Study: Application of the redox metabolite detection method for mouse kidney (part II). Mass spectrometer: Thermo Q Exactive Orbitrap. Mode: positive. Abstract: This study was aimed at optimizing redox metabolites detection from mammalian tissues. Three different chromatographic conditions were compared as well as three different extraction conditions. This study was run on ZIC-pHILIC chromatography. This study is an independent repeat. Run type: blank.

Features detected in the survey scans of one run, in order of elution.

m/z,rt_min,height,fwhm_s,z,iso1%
201.160,13.12,5.9e4,46,-,-
82.014,13.12,5.1e4,17,-,-
283.165,13.12,4.9e4,17,-,-
173.117,13.12,4.9e4,9,-,-
186.944,13.12,4.7e4,13,-,-
211.097,13.16,6.5e4,31,-,-
208.162,13.16,6.3e4,11,-,-
221.074,13.16,5.8e4,33,-,-
166.050,13.16,4.0e4,15,-,-
539.164,13.16,3.9e4,9,-,-
570.458,13.16,3.8e4,13,-,-
322.910,13.19,1.8e5,184,-,-
159.157,13.19,6.5e4,59,-,-
664.463,13.19,6.1e4,13,-,-
216.160,13.19,5.3e4,39,-,-
448.291,13.19,5.2e4,41,-,-
138.091,13.19,4.9e4,11,-,-
686.202,13.19,4.6e4,15,-,-
133.101,13.19,4.6e4,15,-,-
435.301,13.19,4.5e4,17,-,-
137.071,13.19,4.4e4,13,-,-
512.416,13.19,4.3e4,9,-,-
358.980,13.19,3.5e4,9,-,-
96.957,13.23,5.9e4,20,-,-
449.338,13.23,5.5e4,35,-,-
245.175,13.23,5.1e4,9,-,-
300.202,13.23,3.9e4,13,-,-
230.175,13.27,8.1e4,124,-,-
352.259,13.27,4.8e4,17,-,-
195.138,13.27,4.6e4,17,-,-
400.255,13.27,3.9e4,11,-,-
465.427,13.30,6.2e4,33,-,-
612.183,13.30,5.7e4,15,-,-
444.895,13.30,5.3e4,11,-,-
382.877,13.30,5.1e4,15,-,-
506.453,13.30,4.5e4,9,-,-
468.389,13.30,4.4e4,11,-,-
219.047,13.30,4.4e4,11,-,-
203.128,13.30,4.2e4,17,-,-
165.091,13.34,5.8e4,17,-,-
344.892,13.34,5.7e4,26,-,-
200.201,13.34,5.6e4,126,-,-
159.065,13.34,4.9e4,9,-,-
204.123,13.34,4.7e4,15,-,-
250.024,13.37,7.2e4,57,-,-
238.180,13.37,6.0e4,48,-,-
231.159,13.37,4.5e4,17,-,-
159.100,13.37,4.4e4,11,-,-
225.148,13.37,4.2e4,13,-,-
112.076,13.37,4.1e4,11,-,-
400.306,13.37,4.1e4,15,-,-
274.994,13.37,4.1e4,15,-,-
197.117,13.37,3.9e4,11,-,-
171.101,13.41,5.7e4,13,-,-
178.123,13.41,5.3e4,9,-,-
164.920,13.41,4.6e4,17,-,-
399.891,13.41,4.2e4,11,-,-
208.162,13.41,3.9e4,9,-,-
340.248,13.45,5.7e4,15,-,-
226.159,13.45,5.0e4,17,-,-
468.389,13.48,5.0e4,24,-,-
288.196,13.48,4.1e4,24,-,-
251.047,13.48,3.2e4,9,-,-
330.336,13.52,6.9e4,50,-,-
121.101,13.52,5.5e4,28,-,-
221.117,13.52,5.0e4,11,-,-
204.159,13.52,4.6e4,13,-,-
759.222,13.52,4.6e4,20,-,-
87.044,13.52,4.4e4,22,-,-
126.091,13.52,4.3e4,9,-,-
212.149,13.52,3.7e4,17,-,-
362.211,13.56,6.5e4,9,-,-
111.117,13.56,6.1e4,50,-,-
217.107,13.56,5.8e4,28,-,-
236.074,13.56,5.7e4,20,-,-
482.413,13.56,5.7e4,53,-,-
424.363,13.56,5.3e4,15,-,-
123.080,13.56,4.2e4,15,-,-
138.055,13.56,3.9e4,9,-,-
213.185,13.59,5.9e4,17,-,-
413.266,13.59,5.2e4,13,-,-
122.060,13.59,5.1e4,9,-,-
159.065,13.59,4.9e4,17,-,-
249.206,13.59,4.9e4,26,-,-
225.148,13.59,4.6e4,13,-,-
504.861,13.59,3.7e4,9,-,-
198.149,13.59,3.5e4,9,-,-
408.273,13.63,5.4e4,24,-,-
211.097,13.66,5.8e4,22,-,-
225.196,13.66,5.6e4,65,-,-
444.894,13.66,5.3e4,163,-,-
286.201,13.66,5.0e4,13,-,-
168.138,13.66,4.0e4,9,-,-
137.071,13.70,5.1e4,20,-,-
126.091,13.70,4.9e4,9,-,-
652.843,13.74,4.1e4,11,-,-
179.128,13.77,3.8e4,9,-,-
154.086,13.81,7.7e4,239,-,-
294.206,13.81,6.8e4,345,-,-
184.133,13.81,5.7e4,28,-,-
